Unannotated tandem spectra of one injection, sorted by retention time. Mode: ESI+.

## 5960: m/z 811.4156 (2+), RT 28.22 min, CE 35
- over 15%: 680.1146, 736.5690, 737.5060, 788.0880, 1164.5581
- up to 15%: 308.2208, 421.3447, 439.1683, 456.2356, 538.3568, 555.3293, 609.3129, 626.2975, 664.3669, 666.0748, 667.0606, 671.6658, 681.0136, 682.3093, 722.6288, 723.4675, 728.0018, 780.4898, 789.0308, 793.1697, 794.0535, 801.6679, 802.3511, 994.4614, 995.4338, 1065.5441, 1066.5073, 1165.5413, 1166.4988, 1221.6624, 1222.5708

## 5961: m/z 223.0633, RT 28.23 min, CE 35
- over 15%: 207.0656
- up to 15%: 208.9796

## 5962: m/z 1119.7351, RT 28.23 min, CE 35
- over 15%: 667.4324, 1049.9736, 1104.7108

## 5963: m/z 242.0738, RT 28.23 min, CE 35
- over 15%: 171.1425, 189.0354, 197.2483, 200.9062, 214.0241, 224.2586
- up to 15%: 81.0180, 86.0200, 96.0901, 109.1014, 114.1353, 140.0785, 147.1385, 149.1202, 157.0027, 173.1720, 182.2365, 183.0260, 184.2088, 186.0301, 195.2496, 198.0405, 198.8432, 204.0522, 205.2587, 206.1288, 207.0120, 208.0468, 208.9311, 209.9545, 211.9789, 213.1391, 215.9095, 219.2008, 229.1696

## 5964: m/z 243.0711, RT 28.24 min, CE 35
- over 15%: 173.0705, 199.0289, 201.0137, 202.0334, 207.0748, 213.1837, 219.9555, 224.2847, 225.0730, 235.1204
- up to 15%: 85.0268, 111.1136, 129.9294, 135.1598, 137.1462, 143.1545, 148.9985, 159.0368, 165.0709, 170.0114, 176.0679, 183.1519, 196.9450, 209.2243, 215.9592, 216.8429, 221.1175, 223.1197, 226.2227, 227.2061, 236.2025, 236.9847

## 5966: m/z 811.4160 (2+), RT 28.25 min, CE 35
- over 15%: 679.7795, 680.5641, 736.5889, 737.4941, 788.0920, 1164.5337
- up to 15%: 308.2411, 421.2852, 439.0488, 456.2291, 538.2582, 555.3394, 626.2876, 666.0979, 667.1019, 681.4821, 722.3676, 723.0867, 724.0048, 727.8174, 729.0352, 780.5948, 788.9335, 793.2921, 794.1747, 801.5004, 802.1891, 994.4910, 995.4648, 1065.5016, 1066.4678, 1165.5049, 1166.5380, 1221.5701, 1222.5479, 1223.6831

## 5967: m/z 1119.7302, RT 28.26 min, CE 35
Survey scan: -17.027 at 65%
- over 15%: 796.7296, 974.1561, 1024.2640, 1075.6005, 1101.3977

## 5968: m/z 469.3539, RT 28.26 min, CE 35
- over 15%: 247.1097, 424.9793, 426.3325, 450.8809, 452.9225, 454.0036
- up to 15%: 285.1263, 295.1185, 297.1720, 300.8236, 318.1624, 323.2221, 353.1687, 355.2142, 355.9941, 369.9662, 376.7474, 381.0359, 384.9068, 386.4106, 405.2932, 406.7507, 408.8960, 422.2011, 423.1330, 424.1359, 425.6789, 428.3481, 431.0741, 435.8485, 441.1392, 442.4395, 446.5283, 451.5297, 455.2419, 459.8943

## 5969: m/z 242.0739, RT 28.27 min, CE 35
- over 15%: 82.9861, 95.9506, 97.1142, 102.1010, 129.8954, 139.0022, 141.1355, 151.1912, 155.1145, 155.9193, 157.0557, 169.0248, 196.2335, 197.1036, 199.0121, 200.2475, 200.9738, 204.0539, 205.9878, 208.2120, 213.2090, 214.1698, 220.8018, 225.2324, 226.9919, 229.0412, 232.9722, 236.9734
- up to 15%: 116.0859, 143.0009, 149.1594, 159.9985, 209.9578, 212.2097, 219.0722, 230.2510

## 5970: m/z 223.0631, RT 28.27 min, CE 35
- over 15%: 207.0364
- up to 15%: 208.9970

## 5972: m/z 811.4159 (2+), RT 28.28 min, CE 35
- over 15%: 679.8439, 680.5427, 736.5551, 737.4922, 788.1577, 1164.5610
- up to 15%: 308.1379, 364.2373, 439.1501, 456.1735, 555.3989, 626.4597, 666.1318, 666.9446, 671.4366, 681.4119, 722.6669, 723.4433, 727.7368, 780.6848, 789.1536, 793.2624, 794.1716, 801.6898, 802.3962, 994.4874, 995.5956, 1065.4528, 1066.4941, 1067.5885, 1136.6311, 1165.5231, 1166.5574, 1221.5604, 1222.5332, 1223.6274

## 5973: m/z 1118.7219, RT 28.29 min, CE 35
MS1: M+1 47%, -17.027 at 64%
- over 15%: 442.8995, 971.9226, 1074.7917

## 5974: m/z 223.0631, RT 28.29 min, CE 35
- over 15%: 207.0279
- up to 15%: 208.9769

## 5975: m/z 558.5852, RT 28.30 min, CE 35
- over 15%: 462.5002, 471.7484, 546.9140
- up to 15%: 415.8271, 421.1768, 433.4759, 456.3022, 457.1516, 464.9303, 466.2874, 479.9545, 488.8749, 497.0849, 497.9842, 503.3331, 504.0751, 509.3745, 510.1029, 513.5963, 515.3145, 532.8726, 537.4007, 538.4077, 539.2059, 541.2115, 542.6550, 543.6982, 546.1395, 547.8200

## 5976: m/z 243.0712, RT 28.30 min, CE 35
- over 15%: 197.9835, 225.1567
- up to 15%: 72.8996, 111.1519, 139.1734, 149.0956, 152.1771, 159.0527, 171.0140, 172.1252, 179.8834, 186.9368, 188.0784, 197.0563, 199.0283, 201.1725, 202.0873, 202.9347, 212.1109, 214.8740, 216.0390

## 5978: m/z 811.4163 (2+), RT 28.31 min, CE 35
- over 15%: 680.0781, 736.5951, 737.4951, 788.1550, 1164.5667
- up to 15%: 308.1610, 421.1484, 439.3146, 456.2203, 538.4939, 555.3320, 609.2175, 665.8655, 666.5620, 671.6133, 681.0137, 722.4016, 723.1275, 727.7322, 728.4606, 789.1953, 793.1763, 794.0898, 801.7100, 994.3986, 995.5388, 1065.5005, 1066.6346, 1067.5708, 1136.6189, 1165.5684, 1166.5806, 1221.5586, 1222.5706, 1223.6115, 1358.6564

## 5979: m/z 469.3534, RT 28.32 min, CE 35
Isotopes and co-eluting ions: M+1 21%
- over 15%: 247.0817, 354.8630, 423.2772, 424.8521, 426.0467, 428.1267, 451.1562, 451.9957, 452.9082, 453.9553
- up to 15%: 232.1573, 245.0583, 295.3409, 331.7220, 340.0129, 353.1318, 353.9651, 356.2545, 366.1575, 370.9022, 374.8233, 376.9240, 380.8883, 411.9708, 421.1287, 422.6662, 433.3979, 436.2251, 440.9884, 443.1778, 454.9470, 457.5034, 460.5227, 461.4178, 462.2047, 467.0401

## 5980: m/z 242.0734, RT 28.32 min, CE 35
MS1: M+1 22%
- over 15%: 140.0509, 171.1405, 198.1385, 201.0795, 203.9989, 206.0813, 214.0766, 221.0169, 223.1437, 224.0647, 234.0966
- up to 15%: 100.0891, 129.1600, 130.1507, 152.0697, 159.1998, 163.0359, 167.1494, 169.1021, 184.1443, 196.2401, 197.0522, 199.1720, 209.2607, 212.0341, 213.1853, 215.0413, 218.9218, 220.0455, 227.1615

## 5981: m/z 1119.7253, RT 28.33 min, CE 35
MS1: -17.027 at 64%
- over 15%: 806.9641, 878.6195, 1101.5541
- up to 15%: 1045.8164

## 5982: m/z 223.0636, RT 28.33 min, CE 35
- over 15%: 207.0216
- up to 15%: 209.0608

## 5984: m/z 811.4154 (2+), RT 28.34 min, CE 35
- over 15%: 679.7939, 680.4977, 736.6026, 737.5297, 1164.5338
- up to 15%: 308.2577, 421.2701, 439.2512, 456.2217, 538.3921, 555.3350, 666.1380, 666.9922, 671.4565, 681.4305, 682.3705, 722.6544, 723.6104, 727.7475, 728.6044, 780.4882, 787.8612, 788.6133, 793.2273, 794.0380, 801.7953, 994.4844, 995.4998, 1065.5115, 1066.5085, 1165.5535, 1166.6212, 1221.6211, 1222.6023, 1223.5605, 1358.6812

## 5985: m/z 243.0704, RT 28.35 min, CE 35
- over 15%: 185.1250, 202.0887, 222.2364, 225.0566, 231.0217, 235.2781
- up to 15%: 79.0626, 87.9754, 102.0354, 110.9728, 138.9440, 142.1666, 156.0565, 158.0445, 161.1908, 166.9902, 170.8940, 180.9326, 186.0354, 197.0982, 198.7820, 200.1145, 204.9788, 207.0870, 211.2646, 213.1136, 214.1380, 215.1837, 215.8309, 221.2490, 223.1042, 223.9711, 226.1612, 228.1900

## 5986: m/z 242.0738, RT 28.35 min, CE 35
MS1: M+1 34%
- over 15%: 111.1206, 176.1849, 180.9502, 192.1690, 200.9674, 204.0421, 210.1125, 221.0399, 224.0815, 224.9516, 229.9830, 231.9781
- up to 15%: 102.0182, 107.0907, 114.0330, 127.1320, 130.0712, 145.1337, 151.0045, 170.1562, 180.0808, 186.1422, 188.1473, 193.1657, 196.9663, 204.9384, 205.7776, 210.9702, 233.1582

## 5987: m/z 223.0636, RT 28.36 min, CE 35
- over 15%: 207.0322
- up to 15%: 208.9897

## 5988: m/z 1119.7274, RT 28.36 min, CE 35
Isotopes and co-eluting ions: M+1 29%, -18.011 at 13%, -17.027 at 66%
- over 15%: 535.4154, 876.1874, 896.9802, 973.4241, 1038.5117

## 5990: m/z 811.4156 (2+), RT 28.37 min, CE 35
- over 15%: 679.9115, 680.6032, 722.6122, 736.3260, 736.9982, 788.1574, 1164.4867
- up to 15%: 308.1646, 421.2710, 439.2748, 456.3536, 538.2410, 555.4352, 626.3651, 665.7407, 666.5225, 681.5491, 723.5923, 727.7216, 738.0757, 780.4290, 789.0902, 793.2910, 794.1646, 801.7167, 802.7969, 994.5911, 995.5987, 1065.4386, 1066.4971, 1136.6250, 1165.5095, 1166.4143, 1221.6228, 1222.6255, 1223.5942

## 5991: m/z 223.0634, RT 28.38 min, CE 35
- over 15%: 207.0421
- up to 15%: 209.0254

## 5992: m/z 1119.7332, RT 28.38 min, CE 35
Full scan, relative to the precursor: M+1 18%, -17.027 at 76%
- over 15%: 743.4821, 1055.6797, 1083.2183, 1100.9097
- up to 15%: 1101.6067

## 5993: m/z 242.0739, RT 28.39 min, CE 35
- over 15%: 149.1668, 166.0767, 168.0153, 178.9100, 181.1817, 195.1078, 196.1453, 199.0947, 200.8876, 204.0090, 206.2485, 211.8382, 221.0400, 221.8020, 224.1158, 236.0443
- up to 15%: 74.0397, 79.0251, 102.0859, 121.1608, 157.0587, 163.9205, 169.9963, 181.9205, 197.1657, 205.1319, 219.1906, 225.1270

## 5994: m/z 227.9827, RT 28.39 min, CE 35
- over 15%: 187.0324, 207.0078, 209.2035, 210.1768, 211.0224, 212.0542
- up to 15%: 81.1075, 95.0828, 97.0969, 109.9314, 112.8697, 116.1054, 129.0615, 133.1445, 135.1552, 154.1806, 157.0379, 160.9407, 165.0805, 166.1232, 167.9288, 169.2166, 172.0746, 174.1381, 175.0183, 181.2299, 181.9605, 184.1883, 185.1756, 191.2103, 196.0699, 199.1136, 200.1456, 205.2235, 207.9954, 214.0513

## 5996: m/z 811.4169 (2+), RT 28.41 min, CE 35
- over 15%: 679.9002, 680.5513, 722.6050, 736.4008, 737.0503, 788.0527, 1164.5072, 1165.6221
- up to 15%: 308.1247, 399.1270, 421.2041, 439.1436, 456.3081, 538.3661, 555.2582, 665.7587, 666.5748, 671.3032, 681.5439, 723.6252, 728.0983, 737.9959, 780.5463, 788.9607, 792.7704, 793.5833, 794.6068, 801.7897, 994.3873, 995.4355, 1065.4647, 1066.4858, 1166.6208, 1221.6038, 1222.5651, 1223.4841

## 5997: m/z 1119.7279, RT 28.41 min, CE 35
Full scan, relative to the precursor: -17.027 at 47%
- over 15%: 918.2921, 940.3380, 1006.2739, 1033.9186

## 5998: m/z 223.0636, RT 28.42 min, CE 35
- over 15%: 207.0692
- up to 15%: 208.9919

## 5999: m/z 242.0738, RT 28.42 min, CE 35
- over 15%: 171.1736, 184.2154, 201.0053, 204.0449, 222.0829, 224.1095, 232.7588, 234.1560
- up to 15%: 95.0365, 110.0772, 113.1439, 119.0689, 139.1282, 146.1582, 158.1817, 167.1271, 169.0170, 197.2094, 198.0800, 199.9028, 207.1282, 213.2350, 219.0340, 221.2473, 222.8451, 229.7504, 231.8261, 240.2165

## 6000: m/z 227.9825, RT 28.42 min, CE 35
- over 15%: 187.0118, 207.2484, 210.1665, 211.0839, 211.9859
- up to 15%: 95.0678, 97.0720, 114.1149, 129.1655, 130.0831, 132.0224, 139.0617, 143.9866, 149.1626, 165.1273, 166.1323, 181.8230, 184.1297, 185.1308, 190.1726, 191.0839, 193.2049, 195.2271, 199.9991, 205.1355, 213.0301, 214.0675, 215.9730

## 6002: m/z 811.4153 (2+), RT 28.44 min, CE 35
- over 15%: 680.0696, 736.6102, 737.4846, 788.0695, 1164.5725
- up to 15%: 308.3380, 439.0318, 456.2125, 538.2993, 555.2693, 626.2725, 665.7902, 666.5253, 671.1003, 681.0322, 722.4046, 723.0500, 727.4999, 728.1528, 788.9343, 793.1651, 794.1746, 795.3354, 801.7587, 802.5014, 994.4077, 995.6859, 1065.5100, 1066.4866, 1067.4191, 1136.7820, 1165.6030, 1166.6116, 1221.5298, 1222.4692, 1223.5181

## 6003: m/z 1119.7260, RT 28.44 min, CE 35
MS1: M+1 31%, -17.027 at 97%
- over 15%: 905.5493, 1029.1060, 1073.9388, 1087.3899

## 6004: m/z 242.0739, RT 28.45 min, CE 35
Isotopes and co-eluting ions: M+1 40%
- over 15%: 74.0156, 111.8519, 132.0686, 155.0364, 164.9602, 171.1234, 176.0297, 178.0118, 191.9530, 196.1077, 198.1650, 199.2284, 201.2510, 204.1798, 206.1620, 213.9860, 224.2768, 225.2450, 229.8675, 232.0358
- up to 15%: 99.0372, 100.1098, 122.9149, 129.0935, 137.0772, 140.0869, 142.9448, 158.0116, 163.1837, 168.1118, 195.2076, 197.1139, 205.1187, 211.1894, 215.8906, 226.9949

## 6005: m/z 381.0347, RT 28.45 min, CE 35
- over 15%: 311.9908, 312.9899
- up to 15%: 338.9391, 339.9391

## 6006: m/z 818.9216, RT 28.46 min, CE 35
- over 15%: 666.0120, 680.1141, 687.9915, 722.5462, 736.3556, 737.1522, 744.4470, 777.7525, 778.4736, 786.4864, 787.2138, 800.9772
- up to 15%: 278.2924, 308.2333, 439.9127, 455.3450, 472.2481, 571.2662, 642.3722, 666.9872, 671.0997, 680.9660, 688.6714, 723.2845, 728.2194, 730.3708, 745.3793, 751.2250, 769.2121, 779.1485, 789.0067, 795.8370, 801.7100, 802.4765, 808.4471, 809.4345

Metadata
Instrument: LTQ-FT (Thermo Fisher Scientific)
This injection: blank injection
Title: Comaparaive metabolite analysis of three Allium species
